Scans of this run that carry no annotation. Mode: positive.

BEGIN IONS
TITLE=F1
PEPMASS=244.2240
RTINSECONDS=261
127.0765 10
139.1142 15
139.8170 12
153.0280 12
157.0700 5
172.0060 11
177.0012 10
184.9717 14
197.0427 9
203.0214 10
208.1608 12
209.9161 9
224.0986 10
224.2149 4
231.1125 12
238.0042 10
238.7325 8
244.2258 100
END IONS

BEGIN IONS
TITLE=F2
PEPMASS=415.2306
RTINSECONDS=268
105.0711 14
121.1041 16
161.0710 14
171.1005 26
175.0787 15
212.1016 16
219.9320 17
225.1395 13
227.1230 26
228.1297 16
245.0748 18
323.2260 14
345.1735 16
387.1400 13
395.1461 13
397.2290 23
400.2224 15
404.2059 19
413.1175 18
413.2414 14
413.2690 18
415.2276 100
END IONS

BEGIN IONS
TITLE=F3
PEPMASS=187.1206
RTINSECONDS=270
125.0317 15
128.9520 20
140.0239 19
141.0936 31
144.0012 13
145.0996 17
159.9659 12
165.9955 17
169.0869 17
170.0822 19
185.0823 27
187.1192 100
END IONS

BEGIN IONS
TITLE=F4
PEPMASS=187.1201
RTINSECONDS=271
125.9860 16
127.0898 31
139.0083 30
145.9423 46
153.1041 31
157.0897 31
161.0885 31
169.1180 30
170.9632 33
183.0330 27
185.1095 22
187.1220 100
END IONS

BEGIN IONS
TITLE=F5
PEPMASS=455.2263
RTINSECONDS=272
125.0606 11
135.0062 10
135.0779 10
139.0529 13
208.0514 9
231.1061 15
248.1563 7
267.1583 7
273.0229 9
279.9726 10
282.0411 8
298.0415 7
316.7072 10
321.1608 10
344.1829 8
367.1815 7
388.4290 9
411.9205 9
417.2454 9
421.3125 8
453.2558 18
455.2261 100
END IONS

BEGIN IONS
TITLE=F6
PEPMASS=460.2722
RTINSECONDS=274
107.0469 23
201.1454 36
205.1308 19
225.0469 19
254.9462 18
274.1325 21
285.1483 22
288.1607 19
293.9977 19
308.9387 33
319.2415 28
321.2461 35
322.2391 24
322.2748 18
349.7924 38
356.1227 19
381.1250 25
442.2590 19
457.2288 20
458.2474 24
458.3104 32
460.2673 100
END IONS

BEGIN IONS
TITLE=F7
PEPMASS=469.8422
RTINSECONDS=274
154.1329 48
207.8793 65
223.1283 79
225.0171 58
228.0816 74
238.9568 68
263.1109 100
286.0901 60
290.0490 92
324.2357 58
333.2207 94
349.2677 52
351.2195 45
375.0338 52
381.6691 69
420.8514 52
424.1650 66
441.8656 50
453.2626 47
462.0291 44
467.2372 53
467.2656 76
END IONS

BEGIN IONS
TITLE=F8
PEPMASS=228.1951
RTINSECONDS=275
105.0324 44
111.1148 39
115.9646 37
123.0780 55
123.1159 40
129.0852 47
131.0422 42
139.9558 49
151.1528 39
154.0589 46
163.9456 44
175.1462 100
178.9128 37
189.1472 38
191.1782 38
193.1609 64
209.1958 41
210.1295 41
210.1872 46
211.1692 48
212.1829 44
226.1082 38
END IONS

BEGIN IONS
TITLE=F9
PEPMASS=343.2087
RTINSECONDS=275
155.1080 26
164.9129 15
183.1086 38
201.1145 26
211.1318 38
230.9249 26
233.0712 49
238.2160 31
243.0787 36
273.1877 18
275.1221 31
285.1786 23
285.2795 35
295.1284 36
301.1388 28
308.2047 26
309.2048 31
311.2226 36
327.2245 17
340.7103 33
341.2700 37
343.2107 100
END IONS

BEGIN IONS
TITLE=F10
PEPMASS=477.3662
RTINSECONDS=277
105.0670 37
133.0226 35
150.0097 26
173.1039 32
250.1811 100
251.1187 54
251.1818 45
253.1127 24
254.9049 27
287.0975 24
295.7372 27
318.8007 24
334.0241 29
382.8715 24
383.3273 26
385.7470 31
409.1581 24
434.2213 21
461.7425 39
475.2429 31
475.2733 39
475.3036 49
END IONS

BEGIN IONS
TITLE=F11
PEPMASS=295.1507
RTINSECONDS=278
93.0428 24
124.9914 37
141.1330 36
158.9661 33
212.9457 24
229.8039 14
236.1376 32
237.0100 24
243.1373 7
249.2140 28
255.2353 27
264.0122 21
267.2364 14
277.2087 31
278.1805 26
278.2436 24
293.1398 27
293.1790 19
293.2097 25
295.1494 100
END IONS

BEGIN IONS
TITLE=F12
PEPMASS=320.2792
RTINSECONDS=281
119.0822 24
120.0789 22
124.0722 19
136.9534 27
145.0493 23
193.9370 28
211.1200 20
212.9022 17
227.9913 20
237.2185 27
238.2158 20
254.9461 21
265.0967 20
266.2418 23
267.2462 23
268.0277 23
284.2533 45
285.2590 19
302.2659 81
303.2726 19
313.0908 25
320.2802 100
END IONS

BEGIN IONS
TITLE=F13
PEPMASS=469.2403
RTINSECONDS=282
204.9201 33
210.9930 38
309.1908 34
312.2166 4
323.8454 8
324.2466 45
332.2370 27
335.2075 35
360.3304 21
367.1934 35
381.9999 26
389.7957 14
413.1985 21
425.6545 29
435.3130 41
436.9048 14
445.8696 18
462.7654 13
466.2484 17
466.3178 31
467.2159 34
469.2406 100
END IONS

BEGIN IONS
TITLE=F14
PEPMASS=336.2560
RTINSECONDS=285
125.0586 50
149.0388 75
149.1019 100
176.0782 92
193.1232 50
241.0783 48
278.9681 67
291.2401 95
293.1828 70
307.1783 67
308.1802 23
316.3127 70
320.1776 57
334.2902 58
336.2539 100
END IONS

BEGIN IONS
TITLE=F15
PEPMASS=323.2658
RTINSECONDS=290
110.0787 17
111.1168 16
135.0804 12
189.0979 22
201.1342 13
203.0780 15
211.0970 16
218.9443 19
262.2155 58
264.1935 15
265.2327 21
271.1158 16
284.1410 26
294.2059 14
295.2138 16
302.7572 12
304.2204 17
305.2418 15
320.2593 16
321.2411 16
321.2769 16
323.2650 100
END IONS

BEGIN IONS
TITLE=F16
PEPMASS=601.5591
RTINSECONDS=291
172.0581 31
183.1759 38
199.1828 47
240.2290 87
241.2413 74
257.0703 49
264.8312 51
301.2844 100
302.2904 38
303.1833 44
311.1817 43
312.2393 49
314.9249 32
326.8788 33
428.8549 41
458.2721 47
545.3376 42
558.8428 40
565.2929 36
579.6882 53
589.4373 54
593.5807 33
END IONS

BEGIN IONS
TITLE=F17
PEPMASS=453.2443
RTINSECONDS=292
95.0483 24
134.0945 24
144.0803 38
164.9180 30
209.0807 37
223.1938 28
232.1333 30
235.1725 26
238.1239 24
271.1979 21
283.1656 43
297.8186 23
317.2037 24
354.8995 26
361.2302 30
412.2241 23
413.2511 23
438.2829 27
439.2293 32
451.2143 24
451.2671 25
453.2467 100
END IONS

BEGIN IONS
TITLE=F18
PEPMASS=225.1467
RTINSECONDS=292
128.0093 29
142.9382 34
149.0249 100
150.0274 66
162.9965 17
177.0534 54
178.0609 61
197.0064 22
198.0161 38
209.1382 31
225.1486 29
END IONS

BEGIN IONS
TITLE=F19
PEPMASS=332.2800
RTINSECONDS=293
110.0998 54
135.0549 46
138.0761 56
158.1292 38
158.9612 46
171.1004 100
184.8443 53
232.1089 67
244.9003 30
274.8018 6
285.1415 42
294.9300 59
295.1932 12
312.2744 57
313.1931 47
314.2506 31
315.2640 56
316.2855 63
330.2627 46
END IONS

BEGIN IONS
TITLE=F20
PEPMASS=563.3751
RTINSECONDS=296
135.0178 14
149.1091 10
189.1005 10
219.1033 11
235.0471 14
250.1890 14
288.9551 11
305.1617 10
356.9079 13
377.2260 12
387.2024 11
397.2216 13
407.2363 10
417.8311 14
430.9179 14
547.9291 10
549.2762 13
556.3610 11
560.2407 12
561.2681 12
561.3128 10
563.3775 100
END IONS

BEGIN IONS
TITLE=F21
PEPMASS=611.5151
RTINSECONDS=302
126.0509 15
139.1117 11
153.8093 12
165.1940 12
197.7724 11
280.2392 14
294.2386 100
295.2466 53
310.1642 11
316.2896 12
333.1734 13
341.9124 13
363.2337 14
391.1759 11
408.7278 11
409.2309 12
417.2375 11
425.2600 14
475.2384 13
479.3474 12
595.3467 13
608.3047 12
END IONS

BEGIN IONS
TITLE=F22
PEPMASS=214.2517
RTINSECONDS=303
108.1101 12
118.9433 11
123.9659 12
124.0080 12
127.0361 11
151.9908 17
170.0123 12
193.9981 8
197.0119 8
204.2283 17
214.2527 100
END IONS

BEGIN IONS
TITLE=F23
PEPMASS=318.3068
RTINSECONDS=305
107.0532 22
192.0791 20
208.2182 25
215.9831 27
219.1183 34
233.2293 23
239.2524 22
248.2602 26
250.2523 24
256.2701 25
264.2616 25
274.9538 21
277.2257 28
278.2539 21
279.7033 24
280.2574 20
298.2772 29
300.2900 69
301.2114 20
301.2805 23
316.2833 100
316.3253 34
END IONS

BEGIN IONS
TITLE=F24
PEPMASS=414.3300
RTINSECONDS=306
127.0227 50
127.0855 30
129.0947 54
131.1037 58
147.1098 55
203.0781 41
223.7621 30
243.9049 36
298.1072 30
298.9153 44
307.1924 37
314.1486 34
333.8575 37
341.1844 40
344.3681 30
350.1315 33
399.2318 36
405.0789 65
411.2711 50
412.1394 30
412.2566 43
414.3361 100
END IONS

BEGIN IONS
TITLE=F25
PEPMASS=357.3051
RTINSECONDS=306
92.8856 44
104.0597 45
144.1018 34
145.1022 36
154.0910 49
159.0741 27
160.0825 42
195.0086 31
201.1484 33
213.1640 31
238.2315 33
244.1660 33
247.1670 34
254.2428 61
304.1789 34
311.1082 29
329.8182 42
331.2258 36
340.1412 38
341.2441 100
347.7669 31
355.2408 37
END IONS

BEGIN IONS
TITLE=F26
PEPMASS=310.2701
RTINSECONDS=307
111.0770 13
151.0793 20
153.0969 19
157.0923 23
169.7918 11
191.1479 16
195.1364 15
209.0691 27
225.1724 11
237.1973 22
247.1981 18
265.1812 18
266.0797 4
277.2157 14
281.1196 23
293.2236 27
296.3469 14
308.2608 18
310.2732 100
END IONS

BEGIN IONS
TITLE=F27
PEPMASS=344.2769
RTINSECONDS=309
95.0832 8
101.0665 5
111.0351 5
138.1534 3
178.0300 5
183.1679 7
188.1058 7
216.1089 9
217.9678 7
240.2323 6
241.1834 6
242.2292 6
285.2023 7
286.2148 9
305.9830 8
306.2825 7
307.0423 4
307.9951 6
308.2431 6
311.2204 7
326.2998 9
344.2802 100
END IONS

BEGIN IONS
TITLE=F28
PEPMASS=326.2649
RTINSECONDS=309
109.0974 14
130.0484 17
153.0920 11
161.1367 10
164.1088 11
169.1933 9
177.1601 13
193.1204 12
251.2040 10
254.2509 14
260.9332 13
264.7536 14
265.1067 11
267.2670 21
269.1761 10
269.2022 4
285.2762 11
293.1998 16
302.2035 14
304.1823 11
319.7824 16
326.2653 100
END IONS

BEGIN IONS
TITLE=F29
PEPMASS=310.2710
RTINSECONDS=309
154.1552 58
175.0393 54
187.1434 65
212.8589 43
223.1284 48
252.2018 64
265.7033 7
267.1587 57
293.1692 46
293.2441 25
294.2982 23
308.1240 14
308.2536 55
310.2741 100
END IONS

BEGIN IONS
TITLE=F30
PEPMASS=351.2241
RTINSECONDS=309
120.0834 64
233.1107 52
238.8093 43
239.1539 48
268.1876 44
272.1032 42
292.8966 21
295.6826 13
310.9045 38
328.1648 22
330.3063 69
331.3054 41
333.3190 52
348.9908 51
349.1892 38
349.3137 51
351.2217 100
END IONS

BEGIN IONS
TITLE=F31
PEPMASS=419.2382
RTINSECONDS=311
181.0916 23
204.8972 27
205.0938 32
278.8152 23
282.9847 30
289.9779 31
303.1591 33
315.0733 16
316.0739 21
348.4054 15
361.1393 22
367.1513 31
368.1436 23
374.2442 23
395.2371 37
400.2940 25
402.2715 21
411.7877 31
417.0296 18
417.2214 31
417.2594 31
419.2372 100
END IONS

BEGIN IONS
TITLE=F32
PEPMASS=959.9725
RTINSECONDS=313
249.1262 27
268.2917 31
279.0544 24
336.2028 21
342.8810 25
476.2282 22
504.9046 21
600.6079 26
691.3824 22
698.7809 21
837.3446 22
852.7166 21
861.7662 21
877.0533 22
879.4066 29
893.7535 28
901.8280 21
908.8884 30
947.6094 22
953.6414 43
957.2526 39
959.9656 100
END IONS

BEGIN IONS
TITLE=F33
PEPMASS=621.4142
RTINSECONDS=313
97.0632 13
151.0303 14
263.1302 18
275.2738 17
329.2290 18
337.2034 24
364.2358 15
379.1847 18
385.2116 18
393.0795 13
394.1891 24
403.2020 19
444.0976 20
483.9424 15
540.3849 13
554.0492 13
557.7986 22
568.3395 15
571.9560 16
618.0382 18
619.3823 26
621.4166 100
END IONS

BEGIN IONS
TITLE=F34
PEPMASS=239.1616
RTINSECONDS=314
111.0434 34
122.1027 36
127.1123 25
183.0951 46
193.1010 51
198.0524 30
203.0581 32
237.1008 26
237.1448 28
239.1616 100
END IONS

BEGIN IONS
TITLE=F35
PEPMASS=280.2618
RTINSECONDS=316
130.9966 16
141.1592 22
181.9497 34
215.0890 39
221.0847 10
225.0769 40
239.1631 50
278.1776 29
278.2099 28
280.2609 100
END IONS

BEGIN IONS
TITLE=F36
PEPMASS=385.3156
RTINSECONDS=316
116.0697 38
119.8960 19
155.9669 37
194.0065 33
205.1595 19
235.1328 35
239.1600 32
240.9208 35
241.0721 34
264.9803 35
319.3946 30
324.9100 22
331.1352 36
365.1902 30
366.2254 25
368.3232 30
369.2290 25
372.1105 33
382.2684 42
382.6654 19
383.2548 54
385.3158 100
END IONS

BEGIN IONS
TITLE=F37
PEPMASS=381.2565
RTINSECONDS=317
125.0963 74
196.1273 65
220.9455 74
232.8827 76
241.1492 37
247.2950 100
256.2062 90
258.0220 76
290.0626 100
297.1041 76
314.0813 88
323.2402 65
341.0665 67
343.1537 71
343.2127 51
367.3076 55
372.4290 65
376.7431 41
379.2002 84
379.2434 65
END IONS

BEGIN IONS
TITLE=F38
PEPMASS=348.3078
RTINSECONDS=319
153.0450 27
245.0621 26
248.8466 27
291.0904 22
300.8932 28
309.0959 25
311.2130 27
316.1585 28
327.1556 23
330.2878 18
331.3013 26
333.2059 34
348.3067 100
END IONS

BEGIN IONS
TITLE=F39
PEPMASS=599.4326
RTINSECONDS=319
138.0620 36
200.1107 35
211.0910 36
226.9497 32
287.1647 39
298.1240 54
303.1900 32
350.2538 37
399.2391 40
409.2187 32
412.2195 46
437.1956 42
465.3416 35
479.2905 33
507.5687 34
511.1037 37
526.0233 60
582.3215 34
583.4026 33
590.0229 43
597.1689 53
597.3279 100
END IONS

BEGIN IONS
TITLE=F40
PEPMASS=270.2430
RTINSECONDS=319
156.9426 14
184.2170 19
197.1933 19
203.1062 13
205.0765 13
209.1149 7
216.9374 19
222.1926 15
224.9512 15
237.1756 12
238.2512 36
250.2645 12
252.1730 21
254.2474 15
268.1515 18
268.2634 100
END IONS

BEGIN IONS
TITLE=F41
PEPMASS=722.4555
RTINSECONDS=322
140.1158 8
170.2042 8
197.1291 7
211.2010 8
241.1120 8
331.1275 8
394.2995 8
395.1536 8
397.6580 9
404.2455 9
427.2805 8
437.1911 100
438.1959 37
439.2217 7
451.2772 9
537.2708 8
636.2696 8
666.1672 7
677.1692 7
686.8210 8
686.8888 8
698.0547 8
END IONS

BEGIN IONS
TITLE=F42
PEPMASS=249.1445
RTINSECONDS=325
96.9378 53
99.9353 55
119.0888 62
135.0550 62
205.1624 80
207.1140 78
216.0767 100
232.0606 87
233.1928 63
238.0871 73
247.2702 53
END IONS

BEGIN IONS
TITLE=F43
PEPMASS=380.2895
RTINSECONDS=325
110.0516 10
110.0683 55
111.0770 6
156.0688 11
157.0824 10
169.0070 8
173.8748 8
191.0214 8
201.0919 5
243.9360 10
269.1370 11
274.1558 11
334.2718 8
334.3009 6
338.9090 7
355.1943 10
359.2094 9
362.2296 7
368.7818 8
377.2459 9
378.2284 7
380.2881 100
END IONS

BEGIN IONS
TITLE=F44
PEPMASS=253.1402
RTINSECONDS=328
79.9277 12
136.1188 13
139.0415 16
193.8154 14
218.1624 15
219.9500 3
220.2068 18
231.0370 14
235.9455 14
237.2189 18
238.1886 16
251.1562 15
251.1878 17
253.1414 100
END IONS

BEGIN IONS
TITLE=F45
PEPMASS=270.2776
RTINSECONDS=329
85.9553 80
99.0773 100
123.0789 44
134.0968 18
135.0596 60
160.1403 92
190.9278 96
199.1716 88
209.1410 74
212.1364 80
222.2017 68
224.1432 86
230.1362 68
231.9574 76
232.0999 22
246.9510 84
253.2168 66
254.2445 78
255.1974 28
END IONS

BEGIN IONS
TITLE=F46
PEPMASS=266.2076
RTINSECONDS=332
184.8525 4
219.1683 24
264.2648 32
266.2042 100
END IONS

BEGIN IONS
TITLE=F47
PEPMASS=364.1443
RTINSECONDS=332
132.0488 46
154.9296 33
172.9548 54
174.9392 36
185.0068 26
190.9498 51
225.1515 17
305.0959 46
308.2850 31
322.7825 36
323.1202 28
329.1642 38
340.8683 33
341.1238 27
341.1660 33
341.9420 31
342.1261 28
342.8443 16
343.2941 21
360.1454 25
361.3437 35
362.3274 100
END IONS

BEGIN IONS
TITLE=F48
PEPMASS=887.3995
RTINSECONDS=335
97.0632 23
142.9418 25
144.9358 24
239.2215 25
270.3070 20
270.9750 25
311.1271 98
312.1279 27
323.2904 21
354.2996 26
557.3571 20
588.8770 17
600.2683 23
600.8033 17
601.2736 21
602.2726 20
624.4924 20
665.2897 18
785.7342 26
807.4528 20
844.0968 22
887.4018 100
END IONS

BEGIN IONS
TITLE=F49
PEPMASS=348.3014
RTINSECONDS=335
95.0599 37
112.0840 39
145.1094 32
154.9321 38
198.0973 6
289.1482 50
293.2032 25
303.1660 38
307.1747 27
311.1229 70
314.3072 8
323.1223 30
328.1179 25
330.2845 34
341.1328 33
346.3023 36
348.3002 100
END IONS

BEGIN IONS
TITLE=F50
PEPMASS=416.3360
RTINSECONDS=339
119.0852 57
129.0539 16
135.0827 23
144.1017 14
148.0200 19
222.9238 18
268.7126 5
271.1552 10
288.9282 14
310.2310 11
317.2249 6
334.2029 11
355.1281 12
373.0938 13
378.1430 19
389.1750 13
391.1524 12
413.2227 8
413.2591 15
414.2857 10
414.3481 12
416.3347 100
END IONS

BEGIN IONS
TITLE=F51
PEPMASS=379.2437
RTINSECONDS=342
142.9429 22
244.2747 31
253.1476 22
261.1164 31
262.0982 26
267.1423 24
306.2301 23
311.1244 100
312.1324 20
313.1227 19
332.9919 18
334.9159 20
377.2417 42
379.2461 78
END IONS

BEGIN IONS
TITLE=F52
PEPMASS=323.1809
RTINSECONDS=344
79.8920 27
115.0405 26
115.0746 15
163.2048 7
181.0889 27
208.1061 27
251.1313 21
264.2291 19
265.1843 18
277.9318 23
285.2928 27
307.2723 23
321.1218 21
321.1753 22
321.2240 31
321.2751 15
323.1784 100
END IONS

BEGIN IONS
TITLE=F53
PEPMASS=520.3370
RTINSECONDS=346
95.0832 29
173.1274 27
184.0739 68
226.9501 26
229.0173 37
289.1514 26
295.1658 27
318.2074 33
331.2254 41
337.2755 32
429.7496 28
431.0254 28
455.1458 33
465.3289 28
478.5067 27
479.3343 28
481.3190 33
497.6013 31
498.4586 35
517.3411 54
518.2831 28
520.3400 100
END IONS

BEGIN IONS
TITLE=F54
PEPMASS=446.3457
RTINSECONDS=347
113.9671 37
155.1006 46
189.1581 30
228.2349 42
236.1481 47
267.8552 31
277.7991 33
286.2416 35
294.9267 39
304.8838 35
309.9085 30
325.1898 47
336.2795 49
339.1286 40
380.1038 41
380.1310 48
400.2741 35
427.2901 42
428.3430 38
443.3640 36
444.3560 40
446.3432 100
END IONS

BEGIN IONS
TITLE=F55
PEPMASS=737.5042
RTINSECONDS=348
277.1825 19
303.1140 24
316.9661 24
331.1821 23
332.9156 22
357.1450 25
410.2100 25
418.2546 25
425.2069 31
445.3022 23
449.3517 19
462.2944 22
463.2534 25
478.1021 24
495.1937 23
509.3643 21
612.8688 21
624.8355 19
689.3693 25
700.3287 19
735.5057 24
737.4981 100
END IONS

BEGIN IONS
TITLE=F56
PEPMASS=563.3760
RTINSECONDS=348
136.0745 77
229.1770 39
264.1353 64
273.2073 38
288.9248 72
322.2463 56
375.2112 41
387.2418 46
391.2075 84
403.0782 48
419.2361 49
428.1133 54
435.2422 54
447.2615 49
451.8993 49
492.8757 46
498.3566 100
499.1522 75
515.1346 48
516.1152 39
545.3933 59
561.3323 52
END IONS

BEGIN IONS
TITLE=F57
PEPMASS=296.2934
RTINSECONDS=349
109.0646 47
115.0490 49
129.0968 47
130.9965 12
132.9812 55
171.0024 47
176.9322 62
181.9013 6
187.9201 40
205.0567 37
211.9740 40
226.9528 64
249.2142 42
257.2520 56
261.2546 59
271.1256 10
277.2222 70
279.2287 49
279.2506 60
294.2076 100
END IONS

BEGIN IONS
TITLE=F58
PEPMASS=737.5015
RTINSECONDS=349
107.0490 13
184.0766 13
201.1821 14
307.8552 14
310.1362 12
317.9661 11
334.8685 16
387.9744 11
433.1230 12
510.3079 16
564.9238 15
575.1448 14
620.7228 11
623.0804 10
625.3031 11
689.8342 11
695.3706 13
702.3947 14
703.4236 11
735.4246 16
735.4948 13
737.5024 100
END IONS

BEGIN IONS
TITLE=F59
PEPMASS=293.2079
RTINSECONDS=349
144.0993 10
197.1152 14
221.0254 14
223.1193 18
234.9221 12
237.0408 10
250.8160 14
273.1777 14
275.2078 20
277.2122 15
278.2836 17
291.1932 23
293.2067 100
END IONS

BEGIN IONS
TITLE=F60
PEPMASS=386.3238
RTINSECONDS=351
106.9296 22
143.0667 17
151.1013 22
189.0431 21
197.2130 17
205.1935 19
209.0546 24
223.1668 23
227.1627 20
264.3131 22
267.0284 25
276.1594 18
283.2290 17
303.2560 22
317.0298 23
317.2035 18
321.8961 17
327.2505 23
347.1693 21
370.3845 20
384.3266 22
386.3288 100
END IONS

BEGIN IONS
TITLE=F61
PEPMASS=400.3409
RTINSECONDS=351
199.1350 39
207.1367 43
211.2068 36
229.1619 55
243.9761 33
252.0752 32
267.1454 33
277.2089 32
281.2428 69
282.2660 34
315.0873 44
319.1205 36
333.2097 42
335.1453 52
343.6553 36
357.1406 34
362.2671 37
380.1580 40
385.2155 29
398.2140 29
398.2974 27
400.3431 100
END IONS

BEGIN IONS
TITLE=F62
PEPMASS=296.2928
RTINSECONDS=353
158.9637 19
168.0224 2
213.1085 14
222.1600 22
238.2250 18
250.9388 19
255.1241 8
266.1606 13
277.2121 20
278.2732 16
280.2824 26
281.2729 21
293.1586 6
294.2001 30
296.2930 100
END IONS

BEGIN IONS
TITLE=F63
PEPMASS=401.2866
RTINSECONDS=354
98.0598 27
123.1163 43
125.1386 24
137.1538 25
208.0572 24
240.2352 31
241.1337 27
268.7646 44
272.1982 25
273.0986 30
281.2515 32
287.9782 38
297.2827 26
305.2486 25
331.1855 25
347.2137 23
358.1309 46
398.3138 44
399.2591 29
399.3348 100
399.4460 30
401.2904 77
END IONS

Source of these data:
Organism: Homo sapiens
Instrument: maXis
Preparation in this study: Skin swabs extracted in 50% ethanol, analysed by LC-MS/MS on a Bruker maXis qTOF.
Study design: Skin swab samples were collected from 17 facial spots of one volunteer every day for 10 days to map the skin surface chemistry over time. Beauty products used by the subject were also analysed to relate skin molecules to product exposure.
Sample: material: facial skin swab; time: day 1
Study: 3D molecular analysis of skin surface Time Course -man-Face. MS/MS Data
